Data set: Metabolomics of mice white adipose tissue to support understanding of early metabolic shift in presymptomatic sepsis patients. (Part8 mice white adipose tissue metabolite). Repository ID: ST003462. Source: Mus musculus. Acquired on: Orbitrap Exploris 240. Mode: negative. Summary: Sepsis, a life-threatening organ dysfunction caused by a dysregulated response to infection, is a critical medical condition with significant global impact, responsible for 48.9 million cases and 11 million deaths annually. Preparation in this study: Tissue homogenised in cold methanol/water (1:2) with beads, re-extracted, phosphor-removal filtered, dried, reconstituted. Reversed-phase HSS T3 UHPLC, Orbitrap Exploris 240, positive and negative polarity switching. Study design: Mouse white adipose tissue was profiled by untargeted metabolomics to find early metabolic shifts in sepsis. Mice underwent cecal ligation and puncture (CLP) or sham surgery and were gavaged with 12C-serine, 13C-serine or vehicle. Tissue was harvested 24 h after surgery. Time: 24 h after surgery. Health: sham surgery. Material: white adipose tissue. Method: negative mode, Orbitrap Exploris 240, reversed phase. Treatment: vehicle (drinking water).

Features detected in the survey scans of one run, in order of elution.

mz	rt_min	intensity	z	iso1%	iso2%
316.188	6.65	1.8e5	-	-	-
326.209	6.65	9.7e4	-	-	-
430.181	6.65	5.8e4	-	-	-
434.226	6.65	5.3e4	-	-	-
407.207	6.65	5.0e4	-	-	-
471.208	6.65	4.7e4	-	-	-
873.939	6.67	1.8e5	2	95	-
159.066	6.67	8.9e4	-	-	-
891.421	6.67	7.2e4	-	-	-
695.362	6.67	6.1e4	2	75	-
203.886	6.67	5.2e4	-	-	-
344.183	6.68	1.6e5	-	-	-
211.018	6.68	1.1e5	-	-	-
358.198	6.69	1.6e5	-	-	-
368.036	6.69	1.3e5	-	-	-
380.062	6.69	1.3e5	-	-	-
357.164	6.69	9.2e4	-	-	-
343.096	6.69	9.0e4	-	-	-
408.178	6.69	8.9e4	-	-	-
586.268	6.69	7.1e4	-	-	-
333.068	6.69	7.0e4	-	-	-
370.033	6.69	6.8e4	-	-	-
394.198	6.69	4.2e4	-	-	-
342.088	6.69	3.9e4	-	-	-
295.112	6.70	2.6e5	-	-	-
330.204	6.70	1.9e5	-	-	-
444.160	6.70	8.8e4	-	-	-
444.197	6.70	8.8e4	-	-	-
934.937	6.70	7.8e4	2	102	-
364.188	6.70	6.8e4	-	-	-
487.109	6.70	4.6e4	-	-	-
261.125	6.70	4.0e4	-	-	-
791.907	6.71	7.7e4	2	90	-
334.123	6.71	6.1e4	-	-	-
138.907	6.72	1.4e5	-	-	-
273.146	6.72	8.6e4	-	-	-
332.165	6.72	4.1e4	-	-	-
316.167	6.73	2.0e5	-	-	-
685.390	6.73	1.1e5	-	-	-
392.183	6.73	5.8e4	-	-	-
331.906	6.73	4.8e4	-	-	-
225.008	6.73	4.8e4	-	-	-
415.220	6.73	4.6e4	-	-	-
797.416	6.73	3.6e4	-	-	-
487.161	6.74	2.3e5	-	-	-
565.177	6.74	1.7e5	-	-	-
121.029	6.74	1.5e5	-	-	-
371.230	6.74	1.4e5	-	-	-
334.177	6.74	1.3e5	-	-	-
514.179	6.74	9.8e4	-	-	-
341.935	6.74	6.8e4	-	-	-
464.165	6.74	6.5e4	-	-	-
270.971	6.74	5.1e4	-	-	-
405.251	6.74	4.5e4	-	-	-
589.300	6.75	1.3e5	-	-	-
452.238	6.75	1.1e5	-	-	-
374.222	6.75	8.8e4	-	-	-
401.241	6.75	8.6e4	-	-	-
243.135	6.75	6.6e4	-	-	-
582.305	6.75	5.3e4	-	-	-
492.197	6.75	5.0e4	-	-	-
384.250	6.75	4.4e4	-	-	-
207.012	6.77	1.1e5	-	-	-
391.149	6.77	1.0e5	-	-	-
625.276	6.77	1.0e5	-	-	-
367.052	6.77	5.8e4	-	-	-
345.143	6.77	5.6e4	-	-	-
372.214	6.78	8.8e4	-	-	-
433.257	6.78	3.9e4	-	-	-
321.095	6.79	1.1e5	-	-	-
528.316	6.79	9.7e4	-	-	-
159.066	6.79	6.3e4	-	-	-
168.989	6.79	5.0e4	-	-	-
435.088	6.79	4.9e4	-	-	-
115.076	6.79	4.5e4	-	-	-
692.374	6.79	3.7e4	-	-	-
435.238	6.80	2.4e5	1	20	28
462.257	6.80	1.6e5	-	-	-
445.267	6.80	9.9e4	-	-	-
314.172	6.80	9.9e4	-	-	-
399.261	6.80	9.5e4	-	-	-
428.165	6.80	9.0e4	-	-	-
344.219	6.80	7.2e4	-	-	-
486.293	6.80	4.9e4	-	-	-
442.217	6.81	2.1e5	-	-	-
390.170	6.81	7.4e4	-	-	-
271.929	6.81	6.6e4	-	-	-
364.201	6.81	5.0e4	-	-	-
316.167	6.82	1.4e5	-	-	-
504.189	6.82	9.8e4	-	-	-
689.862	6.82	6.9e4	2	65	-
392.219	6.82	5.3e4	-	-	-
529.249	6.82	4.4e4	-	-	-
271.065	6.83	6.5e4	-	-	-
545.225	6.83	6.1e4	-	-	-
402.021	6.84	1.3e5	1	28	59
428.202	6.84	1.3e5	-	-	-
330.204	6.84	1.1e5	-	-	-
331.036	6.84	9.6e4	-	-	-
377.041	6.84	9.3e4	-	-	-
